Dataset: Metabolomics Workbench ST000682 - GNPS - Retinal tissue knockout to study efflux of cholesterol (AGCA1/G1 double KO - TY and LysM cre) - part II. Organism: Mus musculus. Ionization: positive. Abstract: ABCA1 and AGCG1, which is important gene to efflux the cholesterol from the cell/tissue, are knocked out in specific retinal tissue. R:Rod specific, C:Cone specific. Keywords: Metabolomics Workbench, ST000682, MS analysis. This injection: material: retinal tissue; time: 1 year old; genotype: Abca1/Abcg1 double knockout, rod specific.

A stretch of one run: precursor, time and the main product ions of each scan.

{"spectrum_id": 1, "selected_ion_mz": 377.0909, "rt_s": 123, "mz_array": [377.091, 321.029, 292.987, 147.020, 274.975, 165.032, 223.051, 195.123, 297.065, 241.062, 175.015, 271.086, 279.115, 335.029, 253.077, 215.145, 256.963, 159.081, 254.982, 245.001, 133.087, 215.025], "intensity_array": [100, 32, 19, 13, 11, 8, 7, 6, 5, 4, 4, 3, 2, 2, 2, 2, 1, 1, 1, 1, 1, 1]}

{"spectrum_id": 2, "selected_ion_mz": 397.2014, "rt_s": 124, "mz_array": [191.179, 289.251, 119.086, 135.118, 149.130, 271.245, 135.079, 263.129, 163.145, 147.114, 133.065, 137.132, 197.129, 123.116, 121.101, 133.099, 289.163], "intensity_array": [100, 28, 15, 6, 6, 3, 2, 2, 2, 1, 1, 1, 1, 1, 1, 1, 1]}

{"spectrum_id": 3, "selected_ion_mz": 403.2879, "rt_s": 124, "mz_array": [191.178, 289.254, 403.283, 397.198, 271.240, 119.087, 397.250, 131.090, 149.131, 213.165, 311.233, 135.116, 171.113, 145.099, 187.152, 380.282, 173.129, 135.081, 397.307, 269.225, 175.149, 397.347], "intensity_array": [100, 27, 17, 16, 5, 5, 5, 4, 4, 3, 3, 3, 3, 2, 2, 2, 2, 2, 2, 2, 2, 2]}

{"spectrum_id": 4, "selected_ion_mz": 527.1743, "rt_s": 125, "mz_array": [377.091, 433.154, 489.217, 321.029, 527.169, 510.187, 506.243, 454.127, 471.111, 327.202, 147.019, 328.204, 510.408, 223.052, 335.178, 165.030, 241.064, 133.085, 279.113, 175.016, 224.056, 271.207], "intensity_array": [100, 69, 67, 48, 43, 36, 11, 8, 7, 7, 7, 7, 6, 6, 5, 4, 4, 4, 3, 3, 2, 2]}

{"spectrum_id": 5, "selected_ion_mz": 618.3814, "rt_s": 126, "mz_array": [618.378, 589.327, 88.113, 531.276, 616.407], "intensity_array": [100, 32, 20, 1, 1]}

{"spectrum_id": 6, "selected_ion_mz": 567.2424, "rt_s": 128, "mz_array": [531.275, 119.086, 263.128, 133.065, 397.201, 411.182, 567.240, 548.301, 135.081, 307.119, 59.063, 235.150, 243.102, 117.071, 199.111, 129.057, 157.103, 171.116, 261.113, 207.105, 279.128, 237.164], "intensity_array": [100, 45, 36, 15, 13, 9, 8, 7, 4, 4, 3, 3, 2, 2, 2, 2, 2, 2, 1, 1, 1, 1]}

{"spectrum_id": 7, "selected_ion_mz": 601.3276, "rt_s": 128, "mz_array": [576.324, 531.273, 601.324, 71.062, 263.128, 397.203, 411.177, 567.237, 548.293, 119.086, 307.115], "intensity_array": [100, 40, 22, 10, 5, 4, 2, 2, 1, 1, 1]}

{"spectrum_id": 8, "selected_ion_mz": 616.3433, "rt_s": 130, "mz_array": [553.257, 604.365, 531.273, 616.340, 86.071], "intensity_array": [100, 16, 14, 4, 2]}

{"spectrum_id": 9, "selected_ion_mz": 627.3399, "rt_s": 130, "mz_array": [553.257, 604.362, 531.270, 627.341, 616.343, 97.076, 616.442, 581.400, 453.357, 469.349, 419.179, 425.320, 139.125, 456.143, 551.498, 512.188], "intensity_array": [100, 18, 11, 7, 7, 5, 5, 2, 2, 2, 2, 1, 1, 1, 1, 1]}

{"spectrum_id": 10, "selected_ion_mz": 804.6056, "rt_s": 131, "mz_array": [760.580, 672.527, 804.604, 547.334, 459.279, 632.390, 553.257, 177.112, 133.086, 591.355, 655.495, 604.361, 221.138, 327.207], "intensity_array": [100, 64, 28, 14, 11, 6, 5, 3, 3, 2, 2, 1, 1, 1]}

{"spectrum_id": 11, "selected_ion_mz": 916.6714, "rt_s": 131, "mz_array": [760.576, 386.398, 672.525, 804.602, 547.330, 459.281, 553.254, 632.397, 177.113, 804.519, 531.290, 591.350, 604.370, 509.167, 787.598, 274.276, 385.175, 627.350, 804.494, 670.387, 787.555, 655.496], "intensity_array": [100, 79, 66, 49, 13, 8, 6, 5, 3, 2, 2, 2, 2, 1, 1, 1, 1, 1, 1, 1, 1, 1]}

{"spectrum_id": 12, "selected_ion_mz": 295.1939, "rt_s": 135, "mz_array": [274.274, 295.196, 266.172, 133.064, 274.174, 56.967, 189.126, 274.230, 277.212, 274.135, 257.251, 231.165, 187.062, 257.219, 256.267, 249.159, 243.126, 179.105, 71.954, 271.153, 119.019, 204.110], "intensity_array": [100, 96, 27, 13, 11, 8, 7, 6, 5, 4, 4, 4, 3, 3, 3, 3, 3, 3, 3, 3, 3, 3]}

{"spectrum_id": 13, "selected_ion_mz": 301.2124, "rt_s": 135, "mz_array": [301.210, 274.275, 295.197], "intensity_array": [100, 5, 4]}

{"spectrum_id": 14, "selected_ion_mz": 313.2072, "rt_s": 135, "mz_array": [301.141, 301.209, 149.022, 313.207, 91.054, 205.087, 295.188], "intensity_array": [100, 61, 23, 12, 9, 6, 1]}

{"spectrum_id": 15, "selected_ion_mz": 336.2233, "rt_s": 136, "mz_array": [313.205, 331.214, 301.142, 301.212, 309.226, 326.269, 295.197, 308.256, 285.243, 285.166, 149.022, 285.228, 326.307, 313.251, 326.160, 205.086, 151.095, 326.384, 326.188, 264.266, 313.122, 312.222], "intensity_array": [100, 63, 54, 32, 15, 13, 12, 11, 10, 7, 6, 5, 5, 4, 4, 3, 3, 2, 2, 2, 2, 2]}

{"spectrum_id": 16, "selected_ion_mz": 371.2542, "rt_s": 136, "mz_array": [313.204, 331.215, 371.256, 301.141, 59.063, 336.125, 301.209, 336.220, 295.194, 309.226, 308.257, 355.249, 326.292, 354.228, 330.243, 326.268, 285.162, 129.054, 336.252, 336.298, 336.333, 285.239], "intensity_array": [100, 64, 49, 24, 19, 19, 18, 10, 9, 7, 6, 6, 5, 5, 5, 4, 4, 4, 4, 4, 3, 3]}

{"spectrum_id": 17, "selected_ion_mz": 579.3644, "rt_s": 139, "mz_array": [301.141, 524.373, 301.211, 579.362, 184.073, 506.361, 341.305], "intensity_array": [100, 75, 21, 15, 13, 7, 1]}

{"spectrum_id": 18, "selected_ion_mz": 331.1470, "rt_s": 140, "mz_array": [220.124, 331.146, 235.148, 314.147, 149.023, 205.098, 150.027, 236.118, 206.090, 251.144, 314.280, 300.262, 91.055, 237.164, 225.064, 223.147, 221.091, 219.117, 281.108, 176.989, 147.079, 234.139], "intensity_array": [100, 97, 81, 20, 20, 15, 14, 11, 10, 9, 7, 6, 5, 5, 5, 5, 4, 4, 3, 3, 3, 3]}

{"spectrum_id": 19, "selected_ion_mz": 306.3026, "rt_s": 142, "mz_array": [289.259, 189.128, 107.071, 191.182, 89.061, 149.094, 204.165, 187.121, 71.084, 187.113, 85.101, 219.175, 272.235, 149.131, 147.114, 135.083, 98.978, 161.092, 135.121, 289.151, 115.075, 111.081], "intensity_array": [100, 45, 26, 11, 11, 8, 7, 4, 4, 4, 4, 4, 3, 3, 3, 3, 3, 2, 2, 2, 2, 2]}

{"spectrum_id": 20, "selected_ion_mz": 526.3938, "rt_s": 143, "mz_array": [496.421, 283.175, 479.393, 342.373, 133.086, 177.110, 184.072, 239.150, 508.378, 185.074, 195.126, 282.283, 186.076, 465.234, 301.140], "intensity_array": [100, 69, 18, 10, 6, 6, 5, 3, 3, 2, 2, 1, 1, 1, 1]}

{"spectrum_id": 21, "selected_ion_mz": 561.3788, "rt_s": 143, "mz_array": [496.417, 561.376, 526.382, 283.174, 479.395, 184.074, 342.374, 185.077, 526.434, 508.368, 526.307, 59.064, 177.112, 444.315, 186.077, 301.135, 327.201, 239.149, 465.227, 506.357, 465.254], "intensity_array": [100, 57, 51, 46, 14, 8, 7, 5, 4, 4, 4, 4, 4, 2, 2, 2, 2, 1, 1, 1, 1]}

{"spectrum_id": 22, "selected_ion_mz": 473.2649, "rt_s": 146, "mz_array": [149.022, 301.142, 59.062, 473.267, 391.289, 167.035, 366.266, 337.210, 279.155, 317.115, 199.113, 366.137, 366.332, 337.302, 279.098, 237.158, 337.266, 391.333, 121.028, 279.176, 391.967, 349.215], "intensity_array": [100, 43, 24, 21, 15, 10, 9, 7, 5, 4, 3, 3, 3, 3, 2, 1, 1, 1, 1, 1, 1, 1]}

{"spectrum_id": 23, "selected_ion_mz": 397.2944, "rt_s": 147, "mz_array": [397.292, 382.275, 340.224, 119.085, 382.315, 382.217, 231.156, 382.243, 133.062, 365.205, 347.306, 173.117, 129.054, 59.064, 365.291, 339.216, 203.120, 323.128, 340.254, 365.246, 322.230, 147.118], "intensity_array": [100, 16, 12, 10, 8, 5, 5, 5, 4, 4, 3, 3, 3, 3, 2, 2, 2, 2, 2, 2, 2, 2]}

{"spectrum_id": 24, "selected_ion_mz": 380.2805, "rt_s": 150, "mz_array": [149.024, 102.129, 205.082, 313.275, 313.153, 363.305, 195.122, 313.262, 296.197, 251.097, 167.037, 191.128, 339.232, 60.082, 181.094, 250.094, 237.255, 209.081, 84.083, 133.089, 59.052, 339.206], "intensity_array": [100, 58, 26, 23, 21, 10, 8, 7, 7, 7, 6, 5, 5, 4, 4, 3, 3, 3, 3, 2, 2, 2]}

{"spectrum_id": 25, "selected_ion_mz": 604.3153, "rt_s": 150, "mz_array": [501.375, 540.446, 452.396, 604.317, 435.371, 239.149, 523.417, 327.201, 133.086, 285.281, 177.110, 411.163, 74.098, 501.272, 458.369, 540.316, 380.237], "intensity_array": [100, 50, 29, 27, 15, 14, 14, 10, 2, 2, 2, 1, 1, 1, 1, 1, 1]}

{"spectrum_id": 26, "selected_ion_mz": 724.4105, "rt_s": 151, "mz_array": [724.410, 695.360, 88.113, 675.262, 659.286, 722.106], "intensity_array": [100, 29, 16, 1, 1, 1]}

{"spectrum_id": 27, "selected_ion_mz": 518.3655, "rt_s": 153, "mz_array": [457.349, 496.419, 283.177, 479.394, 413.326, 159.065, 381.297, 518.361, 408.368, 177.111, 391.338, 133.085, 441.323, 455.890, 496.335, 285.221, 265.261, 483.365, 195.123, 391.357], "intensity_array": [100, 42, 15, 15, 14, 10, 7, 3, 3, 3, 2, 2, 2, 2, 1, 1, 1, 1, 1, 1]}

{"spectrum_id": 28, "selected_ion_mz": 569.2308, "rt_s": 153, "mz_array": [553.256, 457.349, 569.230, 496.419, 479.392, 518.368, 381.303, 413.323, 419.184, 283.174, 391.346, 483.385, 441.335, 408.371], "intensity_array": [100, 35, 18, 9, 5, 4, 4, 3, 3, 2, 2, 2, 1, 1]}

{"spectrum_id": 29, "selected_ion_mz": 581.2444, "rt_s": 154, "mz_array": [581.243, 553.257, 569.231, 457.350, 525.182, 337.023, 496.418, 393.086, 479.390, 469.115, 381.299, 419.183, 413.319, 518.376, 283.174, 147.117, 239.046, 551.484, 569.386], "intensity_array": [100, 87, 24, 20, 16, 7, 7, 5, 4, 3, 3, 3, 3, 2, 2, 2, 1, 1, 1]}

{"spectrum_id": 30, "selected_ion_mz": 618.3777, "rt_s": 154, "mz_array": [581.242, 553.255, 525.181, 618.378, 569.228, 457.352, 88.113, 337.022, 393.090, 469.112, 479.397, 496.426, 239.046, 283.178, 413.314, 496.405, 147.118, 419.191, 518.368], "intensity_array": [100, 55, 19, 18, 15, 12, 11, 9, 7, 3, 3, 3, 2, 1, 1, 1, 1, 1, 1]}

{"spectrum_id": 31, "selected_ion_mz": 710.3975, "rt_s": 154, "mz_array": [581.243, 710.388, 553.253, 618.376, 525.178, 569.231, 74.097, 457.351, 496.422, 337.025, 393.088, 469.121, 531.287, 518.381, 618.448, 400.169, 283.171, 479.399, 583.414, 579.398], "intensity_array": [100, 59, 46, 24, 20, 14, 13, 10, 7, 7, 5, 5, 2, 1, 1, 1, 1, 1, 1, 1]}

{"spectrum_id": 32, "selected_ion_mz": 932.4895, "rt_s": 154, "mz_array": [637.303, 654.331, 581.240, 710.396, 553.253, 932.480, 618.379, 525.178, 569.230, 457.350, 279.160, 337.020, 393.083, 469.113], "intensity_array": [100, 71, 38, 28, 17, 16, 9, 7, 6, 3, 3, 2, 1, 1]}

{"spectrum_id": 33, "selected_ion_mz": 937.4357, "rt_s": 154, "mz_array": [637.305, 937.439, 654.332, 659.286, 581.239, 301.141, 710.390, 932.487, 553.257, 583.384, 525.182, 618.374, 584.386, 569.229, 638.309, 279.158, 655.338, 219.174], "intensity_array": [100, 55, 48, 47, 27, 26, 12, 10, 7, 3, 3, 3, 2, 2, 2, 1, 1, 1]}

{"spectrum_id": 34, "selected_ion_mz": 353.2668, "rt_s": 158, "mz_array": [353.267, 151.098, 347.149, 174.125, 87.042, 74.106, 270.145, 264.173, 156.116, 151.150, 74.098], "intensity_array": [100, 19, 12, 9, 8, 8, 7, 7, 5, 5, 2]}

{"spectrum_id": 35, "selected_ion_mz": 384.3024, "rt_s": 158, "mz_array": [151.096, 347.318, 364.342, 367.267, 353.268, 349.306, 59.052, 133.083, 175.128, 302.140, 353.334, 366.336, 147.117, 251.179, 367.343, 117.090, 367.324], "intensity_array": [100, 29, 19, 12, 12, 5, 5, 4, 3, 2, 2, 2, 2, 2, 2, 2, 2]}

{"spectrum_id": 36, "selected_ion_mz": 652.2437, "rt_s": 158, "mz_array": [635.285, 384.334, 151.095, 367.268, 347.315, 364.346, 353.266, 384.266, 349.309, 367.321, 175.129, 579.207, 384.375, 579.241, 302.141, 184.078, 329.263, 367.338, 353.331, 271.249, 384.215, 366.356], "intensity_array": [100, 71, 44, 43, 38, 36, 22, 9, 9, 8, 7, 6, 5, 5, 4, 4, 4, 3, 3, 3, 2, 2]}

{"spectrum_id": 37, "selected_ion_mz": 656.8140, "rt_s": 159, "mz_array": [637.305, 581.242, 639.310, 525.180, 583.247, 393.086, 654.330, 337.023, 469.117, 640.314, 582.242, 638.308, 527.182, 584.250, 526.185, 656.804, 239.047, 579.398, 413.054], "intensity_array": [100, 86, 40, 36, 14, 12, 11, 10, 9, 9, 5, 4, 3, 3, 2, 2, 1, 1, 1]}

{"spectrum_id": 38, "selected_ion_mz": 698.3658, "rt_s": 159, "mz_array": [638.308, 582.246, 637.306, 659.287, 581.241, 698.369, 526.182, 639.306, 525.180, 583.249, 393.086, 656.806], "intensity_array": [100, 26, 18, 12, 10, 10, 5, 5, 3, 2, 1, 1]}

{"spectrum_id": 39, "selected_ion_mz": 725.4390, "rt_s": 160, "mz_array": [638.310, 88.113, 582.248, 637.307, 581.244, 526.183, 89.116, 698.370, 525.179, 659.294, 723.096, 656.812, 89.072, 639.317, 393.084], "intensity_array": [100, 51, 48, 17, 13, 10, 10, 9, 5, 3, 3, 2, 2, 2, 2]}

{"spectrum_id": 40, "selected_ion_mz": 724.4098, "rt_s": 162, "mz_array": [724.411, 695.360, 88.113, 722.104], "intensity_array": [100, 21, 14, 1]}

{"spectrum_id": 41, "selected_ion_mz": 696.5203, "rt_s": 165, "mz_array": [696.527, 309.279, 59.063, 679.500, 637.305, 581.541, 581.245, 694.142], "intensity_array": [100, 40, 14, 13, 9, 4, 3, 2]}

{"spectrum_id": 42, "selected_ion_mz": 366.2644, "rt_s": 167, "mz_array": [88.113, 358.295, 301.140, 358.368, 325.273, 298.277, 366.264, 341.091, 212.237, 279.092, 303.150, 292.987, 325.158, 341.310, 274.972, 316.280, 88.078, 149.020], "intensity_array": [100, 67, 27, 18, 13, 12, 8, 4, 3, 2, 2, 2, 1, 1, 1, 1, 1, 1]}

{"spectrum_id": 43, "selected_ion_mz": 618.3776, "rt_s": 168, "mz_array": [589.328, 553.254, 618.378, 88.112, 419.179, 358.294], "intensity_array": [100, 80, 18, 13, 2, 2]}

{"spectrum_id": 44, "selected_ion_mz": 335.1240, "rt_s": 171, "mz_array": [149.023, 327.077, 313.153, 205.082, 174.990, 327.282, 233.032, 152.062, 250.998, 310.224, 168.053, 327.212, 293.166, 175.013, 169.064, 327.236, 327.016, 309.223, 59.063, 293.194, 251.038, 233.046], "intensity_array": [100, 99, 84, 28, 27, 19, 18, 11, 9, 9, 8, 7, 7, 5, 5, 5, 5, 5, 5, 4, 4, 4]}

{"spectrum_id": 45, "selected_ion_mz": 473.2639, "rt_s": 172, "mz_array": [466.329, 294.315, 312.325, 473.266, 335.123, 448.322, 327.077, 59.062, 466.412, 337.215, 449.378, 392.296, 88.113, 337.263, 149.022, 174.985, 337.238, 337.299, 337.133, 337.186, 456.412, 155.007], "intensity_array": [100, 35, 21, 19, 16, 15, 12, 12, 11, 8, 7, 5, 3, 3, 2, 2, 2, 2, 2, 2, 2, 1]}

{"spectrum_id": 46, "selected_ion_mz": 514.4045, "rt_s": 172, "mz_array": [466.329, 294.317, 473.269, 312.326, 335.119, 337.212, 478.368, 448.324, 479.390, 171.033, 448.308, 466.406, 327.094, 478.313, 125.025, 497.375, 478.417, 335.226, 239.148, 181.091, 227.093, 473.366], "intensity_array": [100, 32, 24, 13, 12, 11, 10, 9, 9, 9, 8, 8, 7, 7, 6, 6, 6, 5, 4, 4, 4, 3]}

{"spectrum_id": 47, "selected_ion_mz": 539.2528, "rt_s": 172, "mz_array": [539.257, 466.332, 159.081, 294.314, 514.431, 231.080, 473.272, 483.193, 131.084, 497.389, 175.012, 335.128, 312.327, 478.390, 473.342, 337.216, 171.028, 448.319, 514.397, 133.066, 478.310, 514.351], "intensity_array": [100, 63, 62, 15, 14, 12, 11, 10, 10, 9, 7, 7, 7, 6, 6, 5, 5, 5, 5, 4, 4, 4]}

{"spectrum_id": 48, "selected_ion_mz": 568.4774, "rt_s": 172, "mz_array": [539.255, 159.080, 568.479, 466.334, 483.189, 231.077, 175.014, 294.313, 539.380, 514.403, 448.316, 301.277, 253.123, 539.411, 473.263, 478.333, 312.323, 131.085, 473.369, 514.316, 144.054, 184.073], "intensity_array": [100, 48, 33, 27, 20, 14, 13, 12, 11, 10, 9, 8, 7, 6, 6, 6, 5, 5, 5, 4, 4, 4]}

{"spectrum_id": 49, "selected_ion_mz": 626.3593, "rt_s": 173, "mz_array": [626.363, 539.258, 88.113, 568.479, 466.333, 159.080, 483.193, 539.401, 551.452, 301.274, 294.317, 231.076, 175.015, 473.266, 257.250, 448.323, 514.412, 568.422, 312.328, 568.283, 213.219, 568.346], "intensity_array": [100, 32, 27, 19, 12, 5, 4, 4, 4, 4, 3, 2, 2, 2, 2, 1, 1, 1, 1, 1, 1, 1]}

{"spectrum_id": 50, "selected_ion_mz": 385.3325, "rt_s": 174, "mz_array": [311.291, 370.364, 352.283, 370.257, 59.063, 352.355, 352.200, 368.264, 353.343, 352.306, 123.116, 370.301, 352.239, 335.328, 59.050, 173.131, 203.127, 370.325, 352.259, 352.155, 153.095, 335.221], "intensity_array": [100, 80, 20, 18, 17, 14, 13, 9, 8, 7, 6, 6, 6, 4, 4, 4, 3, 3, 3, 3, 3, 3]}

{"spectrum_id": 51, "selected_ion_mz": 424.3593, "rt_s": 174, "mz_array": [311.294, 370.372, 407.308, 352.193, 424.357, 407.354, 133.087, 385.205, 407.186, 407.264, 335.292, 239.145, 407.333, 353.346, 252.132, 389.338, 385.144, 89.065, 352.222, 352.311, 335.300, 176.137], "intensity_array": [100, 100, 61, 23, 23, 20, 19, 15, 13, 11, 10, 9, 9, 8, 7, 7, 7, 6, 6, 6, 6, 4]}

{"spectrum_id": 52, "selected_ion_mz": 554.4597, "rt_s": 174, "mz_array": [554.464, 468.336, 537.437, 371.100, 468.390, 283.175, 355.072, 311.298, 370.365, 133.085, 177.112, 468.367, 223.064, 451.371, 299.064, 407.324, 420.177, 407.293, 424.279, 285.012, 327.198, 239.150], "intensity_array": [100, 38, 36, 32, 22, 19, 19, 14, 13, 12, 9, 9, 9, 8, 7, 7, 6, 6, 5, 5, 5, 5]}

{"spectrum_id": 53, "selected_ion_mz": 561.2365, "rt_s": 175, "mz_array": [554.258, 561.235, 554.463, 537.434, 371.102, 355.071, 468.340, 468.383, 420.181, 283.177, 299.062, 223.060, 285.009, 327.202, 311.293, 225.045, 468.411], "intensity_array": [100, 41, 22, 9, 7, 5, 4, 3, 2, 2, 2, 2, 2, 2, 1, 1, 1]}

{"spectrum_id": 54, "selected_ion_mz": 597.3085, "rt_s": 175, "mz_array": [597.307, 561.236, 554.259, 59.063, 554.462, 537.432, 561.400, 455.140, 371.102, 468.390, 561.358, 468.311, 468.350, 595.410, 561.333, 223.062, 283.174, 355.079, 370.370, 561.136, 424.359, 311.295], "intensity_array": [100, 64, 48, 20, 12, 6, 5, 5, 3, 2, 1, 1, 1, 1, 1, 1, 1, 1, 1, 1, 1, 1]}

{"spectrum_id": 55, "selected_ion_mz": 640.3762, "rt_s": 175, "mz_array": [597.306, 561.238, 554.260, 640.370, 554.465, 455.136, 102.129, 561.422, 468.345, 597.450, 537.443, 371.111, 561.391], "intensity_array": [100, 32, 27, 11, 5, 3, 3, 2, 2, 2, 1, 1, 1]}

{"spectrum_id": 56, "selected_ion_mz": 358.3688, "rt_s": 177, "mz_array": [358.369, 149.021, 150.024, 341.091, 280.160, 354.240, 292.985, 206.091, 324.205, 354.284, 337.226, 317.117, 324.243, 354.327, 307.206, 280.111, 279.161, 274.978, 175.129, 324.318, 337.206, 317.189], "intensity_array": [100, 41, 37, 36, 27, 22, 18, 16, 16, 16, 14, 10, 10, 10, 10, 9, 8, 8, 7, 7, 6, 6]}

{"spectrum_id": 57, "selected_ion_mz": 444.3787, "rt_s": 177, "mz_array": [59.063, 149.022, 413.263, 444.374, 358.370, 391.283, 167.033, 279.156, 413.309, 337.225, 279.173, 341.087, 413.340, 354.234, 307.202, 395.340, 292.991, 324.209, 315.259, 301.140, 189.013, 354.263], "intensity_array": [100, 49, 43, 28, 23, 20, 8, 6, 6, 5, 4, 4, 3, 3, 3, 3, 2, 2, 2, 2, 2, 2]}

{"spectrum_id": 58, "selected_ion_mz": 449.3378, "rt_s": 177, "mz_array": [444.381, 413.264, 59.063, 358.370, 149.024, 391.283, 341.098, 444.279, 167.035, 444.232, 301.139, 413.329, 279.158, 279.181, 427.338, 413.372, 354.239, 391.327, 449.333, 203.133, 292.998, 427.379], "intensity_array": [100, 72, 49, 31, 29, 23, 10, 10, 10, 9, 9, 9, 9, 9, 7, 7, 6, 6, 6, 6, 5, 4]}

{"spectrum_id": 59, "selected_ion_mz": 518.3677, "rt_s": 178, "mz_array": [444.378, 159.063, 413.268, 381.301, 391.285, 449.331, 358.372, 441.323, 149.022, 391.205, 449.355, 449.308, 444.239, 167.030, 324.196, 413.321, 341.090, 449.243, 279.153, 203.125, 413.196, 317.112], "intensity_array": [100, 85, 74, 57, 25, 24, 23, 19, 17, 14, 12, 11, 10, 9, 9, 9, 9, 8, 7, 7, 7, 6]}

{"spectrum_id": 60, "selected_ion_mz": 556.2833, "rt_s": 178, "mz_array": [444.386, 159.065, 381.297, 518.372, 413.268, 539.256, 391.281, 441.315, 358.368, 449.359, 449.324, 556.285, 413.310, 373.092, 501.346, 149.022, 341.099, 441.335, 539.388, 301.141, 358.400, 279.162], "intensity_array": [100, 93, 91, 64, 60, 52, 38, 35, 28, 27, 21, 21, 16, 16, 12, 11, 11, 10, 9, 9, 9, 8]}

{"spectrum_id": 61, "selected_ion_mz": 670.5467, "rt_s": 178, "mz_array": [670.548, 381.300, 539.260, 444.378, 413.263, 556.430, 159.071, 518.374, 449.334, 441.328, 483.190, 358.370, 413.330, 357.064, 556.258, 556.369, 614.254, 483.357, 257.246, 373.093, 556.327, 518.317], "intensity_array": [100, 74, 68, 54, 51, 47, 45, 28, 28, 27, 19, 17, 13, 12, 12, 12, 10, 10, 10, 9, 9, 9]}

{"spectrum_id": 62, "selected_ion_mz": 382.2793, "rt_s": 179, "mz_array": [284.297, 149.022, 226.180, 371.378, 284.326, 371.356, 312.291, 347.230, 371.213, 102.125, 371.258, 101.061, 115.074, 87.047, 270.315, 143.160, 371.334, 59.050, 311.306, 267.154, 245.181, 244.203], "intensity_array": [100, 12, 12, 11, 10, 9, 6, 6, 6, 5, 5, 4, 4, 4, 3, 3, 3, 3, 3, 3, 3, 3]}

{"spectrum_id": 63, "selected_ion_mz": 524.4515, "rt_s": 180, "mz_array": [284.296, 510.438, 493.412, 524.456, 510.357, 382.297, 184.076, 507.421, 312.297, 382.256, 133.084, 315.287, 177.112, 492.329, 365.215, 257.244, 299.294, 283.180, 382.435, 371.197, 371.380, 131.107], "intensity_array": [100, 88, 54, 53, 43, 25, 23, 22, 14, 13, 13, 12, 11, 10, 9, 8, 8, 8, 8, 8, 8, 7]}
